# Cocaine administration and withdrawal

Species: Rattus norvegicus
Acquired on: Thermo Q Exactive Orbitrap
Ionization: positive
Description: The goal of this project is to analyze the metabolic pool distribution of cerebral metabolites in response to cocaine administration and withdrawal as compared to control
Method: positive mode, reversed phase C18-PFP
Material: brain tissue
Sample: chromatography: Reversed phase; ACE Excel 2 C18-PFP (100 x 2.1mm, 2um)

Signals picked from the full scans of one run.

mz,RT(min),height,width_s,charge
603.7,0.61,6.9e4,3,-
766.5,0.61,6.5e4,3,-
798.4,0.61,6.4e4,3,1
800.5,0.61,6.3e4,2,-
678.6,0.61,5.5e4,4,-
580.7,0.61,5.1e4,3,-
85.1,0.61,5.0e4,4,-
700.8,0.61,4.8e4,3,-
732.8,0.61,4.4e4,3,-
345.0,0.61,4.2e4,2,-
419.9,0.61,3.6e4,2,-
920.3,0.61,3.5e4,1,-
478.7,0.62,1.2e5,2,1
394.7,0.62,1.0e5,3,-
546.7,0.62,9.0e4,3,-
193.0,0.62,7.7e4,3,-
664.2,0.62,6.2e4,4,-
834.4,0.62,6.0e4,4,-
276.9,0.62,5.8e4,2,-
512.8,0.62,5.8e4,3,-
934.2,0.62,5.8e4,3,-
648.6,0.62,5.6e4,5,-
209.1,0.62,5.4e4,3,-
818.5,0.62,5.3e4,2,-
571.7,0.62,5.2e4,5,-
687.8,0.62,5.1e4,4,-
959.6,0.62,5.0e4,4,-
551.5,0.62,4.9e4,2,-
655.7,0.62,4.9e4,2,-
494.1,0.62,4.9e4,3,-
535.9,0.62,4.8e4,3,-
200.2,0.62,4.8e4,2,-
604.9,0.62,4.7e4,4,-
428.8,0.62,4.6e4,2,-
528.7,0.62,4.5e4,3,-
360.8,0.62,4.5e4,2,-
755.8,0.62,4.4e4,4,-
542.8,0.62,4.4e4,4,-
953.6,0.62,4.2e4,3,-
613.7,0.62,4.1e4,6,-
772.7,0.62,4.0e4,5,-
261.1,0.62,3.7e4,2,-
599.7,0.62,3.6e4,3,-
444.8,0.62,3.4e4,8,-
412.8,0.62,3.4e4,2,-
714.7,0.62,1.1e5,3,-
232.2,0.62,1.0e5,2,-
662.7,0.62,9.9e4,3,-
596.8,0.62,7.6e4,3,-
435.9,0.62,7.1e4,2,-
519.8,0.62,6.8e4,3,-
719.9,0.62,6.6e4,2,-
619.7,0.62,6.6e4,3,-
716.6,0.62,6.1e4,3,-
874.7,0.62,5.7e4,3,-
942.4,0.62,5.6e4,3,-
668.8,0.62,5.6e4,2,-
679.1,0.62,5.5e4,4,-
595.7,0.62,5.4e4,2,-
816.6,0.62,5.3e4,4,-
930.7,0.62,5.1e4,4,1
954.5,0.62,5.1e4,5,-
451.9,0.62,4.9e4,2,-
763.6,0.62,4.9e4,3,-
582.7,0.62,4.9e4,3,1
994.7,0.62,4.8e4,3,-
626.7,0.62,4.8e4,4,-
564.8,0.62,4.6e4,3,-
742.0,0.62,4.5e4,4,-
669.5,0.62,4.4e4,4,-
284.1,0.62,4.4e4,2,-
590.0,0.62,4.4e4,2,-
997.2,0.62,4.3e4,3,-
534.2,0.62,4.2e4,3,-
697.6,0.62,4.0e4,2,-
630.1,0.62,4.0e4,3,-
878.8,0.62,4.0e4,3,-
802.1,0.62,4.0e4,4,-
750.6,0.62,3.7e4,3,1
790.5,0.62,3.6e4,3,-
591.9,0.62,3.5e4,7,-
483.8,0.62,3.5e4,3,-
565.9,0.62,3.4e4,4,-
977.8,0.62,3.1e4,5,-
296.9,0.63,1.3e5,2,-
280.8,0.63,1.3e5,2,-
189.2,0.63,1.3e5,2,-
928.8,0.63,1.0e5,1,-
805.8,0.63,9.5e4,3,1
886.9,0.63,9.5e4,3,-
852.4,0.63,9.3e4,3,1
855.1,0.63,9.2e4,1,-
820.8,0.63,9.2e4,2,1
641.8,0.63,8.8e4,3,-
893.6,0.63,8.5e4,2,-
521.7,0.63,8.4e4,2,1
570.2,0.63,8.4e4,1,-
757.8,0.63,8.2e4,2,1
605.7,0.63,8.0e4,3,-
869.3,0.63,8.0e4,2,1
554.5,0.63,7.9e4,3,-
989.7,0.63,7.8e4,1,1
829.3,0.63,7.6e4,2,-
898.4,0.63,7.6e4,2,1
918.4,0.63,7.6e4,4,1
932.5,0.63,7.5e4,3,1
925.1,0.63,7.5e4,3,-
638.7,0.63,7.5e4,4,-
907.6,0.63,7.4e4,3,1
874.0,0.63,7.3e4,3,-
531.0,0.63,7.2e4,2,-
779.9,0.63,7.2e4,2,1
650.7,0.63,7.2e4,3,1
218.1,0.63,7.2e4,2,-
547.8,0.63,7.1e4,2,-
784.6,0.63,7.1e4,4,-
863.5,0.63,7.1e4,3,-
688.5,0.63,7.1e4,2,-
824.9,0.63,6.9e4,3,-
689.9,0.63,6.8e4,3,-
808.7,0.63,6.8e4,2,-
812.7,0.63,6.8e4,4,-
873.0,0.63,6.7e4,2,-
915.0,0.63,6.7e4,2,1
891.7,0.63,6.6e4,2,1
637.8,0.63,6.6e4,3,-
691.1,0.63,6.6e4,3,-
636.7,0.63,6.6e4,2,-
923.4,0.63,6.6e4,3,1
627.6,0.63,6.6e4,3,-
875.2,0.63,6.5e4,3,1
910.5,0.63,6.5e4,2,-
589.2,0.63,6.5e4,2,-
880.6,0.63,6.4e4,3,-
975.9,0.63,6.3e4,3,-
664.9,0.63,6.3e4,3,-
657.1,0.63,6.3e4,2,-
659.3,0.63,6.3e4,3,-
467.8,0.63,6.2e4,3,-
815.2,0.63,6.2e4,4,-
950.5,0.63,6.2e4,3,1
566.9,0.63,6.2e4,3,1
897.4,0.63,6.2e4,4,-
801.7,0.63,6.1e4,4,1
751.9,0.63,6.1e4,4,-
677.9,0.63,6.1e4,3,-
622.7,0.63,6.1e4,4,-
866.3,0.63,6.0e4,5,1
785.9,0.63,6.0e4,3,-
227.2,0.63,6.0e4,3,-
789.9,0.63,6.0e4,3,1
902.4,0.63,6.0e4,3,-
612.7,0.63,5.9e4,6,-
827.6,0.63,5.9e4,3,1
705.0,0.63,5.9e4,3,-
676.1,0.63,5.8e4,3,-
615.8,0.63,5.8e4,1,-
628.8,0.63,5.8e4,3,-
692.0,0.63,5.8e4,3,-
608.8,0.63,5.8e4,3,-
883.8,0.63,5.8e4,3,-
665.8,0.63,5.8e4,3,-
857.4,0.63,5.7e4,2,-
934.6,0.63,5.7e4,3,-
694.3,0.63,5.6e4,2,1
798.8,0.63,5.6e4,3,1
498.7,0.63,5.5e4,3,-
817.5,0.63,5.5e4,2,-
858.4,0.63,5.5e4,3,1
895.1,0.63,5.5e4,4,-
544.9,0.63,5.4e4,3,-
581.6,0.63,5.4e4,3,-
748.7,0.63,5.4e4,3,-
969.2,0.63,5.3e4,3,-
888.3,0.63,5.3e4,2,-
763.2,0.63,5.3e4,3,-
795.9,0.63,5.3e4,2,-
881.9,0.63,5.3e4,3,-
769.8,0.63,5.3e4,4,-
903.9,0.63,5.2e4,3,-
635.7,0.63,5.2e4,3,-
937.9,0.63,5.2e4,4,1
511.9,0.63,5.2e4,3,-
643.6,0.63,5.1e4,2,-
666.6,0.63,5.1e4,4,-
633.7,0.63,5.1e4,2,1
442.0,0.63,5.1e4,2,-
710.8,0.63,5.1e4,3,-
578.0,0.63,5.1e4,4,-
219.1,0.63,5.1e4,2,-
597.8,0.63,5.0e4,3,-
965.5,0.63,5.0e4,2,-
888.8,0.63,5.0e4,3,-
927.4,0.63,5.0e4,4,-
968.3,0.63,5.0e4,3,-
658.1,0.63,4.9e4,3,-
623.8,0.63,4.9e4,3,-
904.6,0.63,4.9e4,4,-
552.5,0.63,4.9e4,5,-
699.7,0.63,4.9e4,2,-
609.7,0.63,4.8e4,2,-
647.8,0.63,4.8e4,4,-
773.8,0.63,4.8e4,4,1
546.0,0.63,4.8e4,4,-
618.0,0.63,4.8e4,4,-
848.4,0.63,4.8e4,2,-
982.3,0.63,4.7e4,5,-
624.7,0.63,4.7e4,4,-
629.8,0.63,4.7e4,3,-
783.4,0.63,4.7e4,3,-
476.9,0.63,4.7e4,1,-
524.8,0.63,4.7e4,5,-
704.0,0.63,4.7e4,4,-
632.7,0.63,4.6e4,4,-
503.9,0.63,4.6e4,3,-
563.8,0.63,4.6e4,5,-
831.5,0.63,4.6e4,5,-
676.9,0.63,4.5e4,5,-
660.7,0.63,4.5e4,3,-
740.2,0.63,4.4e4,3,-
575.9,0.63,4.4e4,2,-
696.8,0.63,4.4e4,7,-
538.1,0.63,4.3e4,4,-
832.5,0.63,4.2e4,3,-
760.3,0.63,4.2e4,3,-
707.8,0.63,4.2e4,4,-
607.8,0.63,4.2e4,4,-
722.9,0.63,4.2e4,2,-
764.6,0.63,4.2e4,4,-
771.8,0.63,4.1e4,4,-
536.9,0.63,4.1e4,3,-
725.6,0.63,4.1e4,3,-
486.9,0.63,4.0e4,4,-
559.7,0.63,4.0e4,3,-
510.0,0.63,4.0e4,5,-
625.5,0.63,4.0e4,4,-
497.8,0.63,4.0e4,3,-
711.7,0.63,3.9e4,2,-
909.4,0.63,3.9e4,2,-
841.8,0.63,3.7e4,4,-
756.6,0.63,3.7e4,5,-
733.7,0.63,3.5e4,4,-
674.6,0.63,3.4e4,5,-
974.4,0.63,3.4e4,3,-
557.7,0.63,3.4e4,4,-
736.3,0.63,3.3e4,3,-
487.7,0.63,3.3e4,4,-
712.5,0.63,3.3e4,3,-
900.2,0.63,9.5e4,3,1
890.0,0.63,9.2e4,3,1
315.9,0.63,8.6e4,2,-
984.4,0.63,8.3e4,2,1
809.7,0.63,8.0e4,2,1
114.2,0.63,8.0e4,1,-
826.2,0.63,7.5e4,3,-
731.8,0.63,7.4e4,3,-
988.7,0.63,7.2e4,2,-
966.3,0.63,7.2e4,3,-
685.5,0.63,7.2e4,1,-
917.3,0.63,7.1e4,3,-
935.5,0.63,7.0e4,4,-
936.5,0.63,6.9e4,3,-
846.4,0.63,6.9e4,3,-
948.7,0.63,6.7e4,3,1
804.0,0.63,6.7e4,4,-
991.9,0.63,6.7e4,3,-
995.4,0.63,6.7e4,3,-
729.1,0.63,6.5e4,3,-
877.1,0.63,6.5e4,3,-
879.3,0.63,6.4e4,4,-
921.5,0.63,6.3e4,2,1
838.6,0.63,6.1e4,2,1
778.0,0.63,6.0e4,3,-
807.7,0.63,6.0e4,3,-
541.9,0.63,5.9e4,2,-
613.3,0.63,5.6e4,4,-
957.0,0.63,5.6e4,3,-
861.5,0.63,5.6e4,4,-
611.7,0.63,5.6e4,4,-
767.7,0.63,5.5e4,3,-
844.5,0.63,5.5e4,3,1
745.2,0.63,5.5e4,3,-
883.4,0.63,5.5e4,3,-
999.1,0.63,5.4e4,4,-
558.8,0.63,5.4e4,3,-
792.0,0.63,5.3e4,3,-
709.8,0.63,5.2e4,3,-
977.3,0.63,5.2e4,4,-
717.9,0.63,5.1e4,3,1
920.7,0.63,5.0e4,2,-
740.8,0.63,5.0e4,3,-
702.7,0.63,5.0e4,3,-
857.8,0.63,4.9e4,2,-
683.6,0.63,4.9e4,3,1
999.8,0.63,4.9e4,2,-
701.7,0.63,4.8e4,4,-
734.7,0.63,4.8e4,3,-
713.5,0.63,4.8e4,3,-
832.1,0.63,4.5e4,5,-
837.3,0.63,4.4e4,3,-
576.9,0.63,4.2e4,4,-
681.9,0.63,4.2e4,5,-
735.7,0.63,4.1e4,4,-
843.5,0.63,4.0e4,4,-
831.0,0.63,3.8e4,3,-
815.7,0.63,3.5e4,3,-
765.1,0.63,3.4e4,4,-
339.0,0.64,1.4e5,2,-
318.2,0.64,1.2e5,2,-
201.2,0.64,7.4e4,3,-
930.2,0.64,6.9e4,2,-
992.9,0.64,6.8e4,4,-
872.4,0.64,6.7e4,3,-
957.9,0.64,6.6e4,3,-
970.9,0.64,6.5e4,1,-
865.1,0.64,6.4e4,4,-
590.9,0.64,6.2e4,3,-
267.0,0.64,6.0e4,1,-
301.9,0.64,6.0e4,3,-
923.9,0.64,5.9e4,3,-
987.8,0.64,5.7e4,4,-
958.4,0.64,5.5e4,2,-
752.5,0.64,5.4e4,3,-
837.8,0.64,5.4e4,2,-
320.9,0.64,5.2e4,1,-
991.4,0.64,5.2e4,3,-
849.6,0.64,5.0e4,4,-
783.0,0.64,4.7e4,3,-
769.4,0.64,4.7e4,3,-
741.3,0.64,4.7e4,4,-
539.9,0.64,4.3e4,3,-
877.4,0.64,4.2e4,4,-
834.8,0.64,4.2e4,3,-
749.3,0.64,4.1e4,3,-
642.3,0.64,3.6e4,3,-
973.1,0.64,3.4e4,3,-
856.6,0.64,3.3e4,5,-
990.3,0.64,3.1e4,6,-
454.8,0.65,1.3e5,1,-
231.0,0.65,9.8e4,1,-
979.4,0.65,8.0e4,2,1
835.2,0.65,7.9e4,3,-
787.7,0.65,7.5e4,3,-
271.9,0.65,7.4e4,1,-
792.7,0.65,7.4e4,3,-
944.8,0.65,7.4e4,3,1
736.9,0.65,6.9e4,3,-
887.5,0.65,6.6e4,3,-
433.8,0.65,6.5e4,1,-
873.6,0.65,6.3e4,3,-
621.6,0.65,6.2e4,4,-
864.0,0.65,6.0e4,4,-
964.4,0.65,5.9e4,1,-
770.8,0.65,5.9e4,3,-
715.7,0.65,5.5e4,4,-
860.8,0.65,5.5e4,2,-
747.7,0.65,5.4e4,3,-
812.4,0.65,4.9e4,3,-
840.6,0.65,4.8e4,4,-
962.6,0.65,4.7e4,1,-
553.5,0.65,4.4e4,2,-
851.6,0.65,4.2e4,4,-
833.5,0.65,4.2e4,4,-
910.9,0.65,4.1e4,1,-
842.6,0.65,3.8e4,5,-
913.2,0.65,3.5e4,5,-
941.7,0.65,3.5e4,2,-
895.7,0.65,3.4e4,4,-
329.1,0.65,1.4e5,3,-
523.7,0.65,8.4e4,2,-
341.0,0.65,7.0e4,2,-
653.7,0.65,6.4e4,3,1
245.0,0.65,5.9e4,2,-
898.9,0.65,5.2e4,3,-
726.6,0.65,4.4e4,3,-
276.4,0.66,1.1e5,2,-
312.9,0.66,6.5e4,2,-
84.2,0.66,4.1e4,3,-
829.8,0.66,3.3e4,6,-
269.9,0.66,1.3e5,3,1
294.8,0.66,9.7e4,2,-
272.9,0.66,8.7e4,2,-
291.2,0.66,5.2e4,4,-
299.3,0.66,4.1e4,2,-
292.2,0.66,3.5e4,2,-
274.1,0.66,3.1e4,2,-
306.1,0.67,1.1e5,2,-
333.2,0.67,9.2e4,3,-
481.8,0.67,5.3e4,5,-
144.4,0.67,4.1e4,5,-
265.2,0.68,1.2e5,2,1
188.1,0.68,1.1e5,4,-
195.0,0.68,1.0e5,5,-
319.9,0.68,8.5e4,2,-
326.8,0.68,7.9e4,3,-
207.8,0.68,5.7e4,2,-
313.9,0.68,4.2e4,5,-
332.0,0.68,1.4e5,3,-
342.9,0.68,1.3e5,6,1
202.0,0.68,1.2e5,4,-
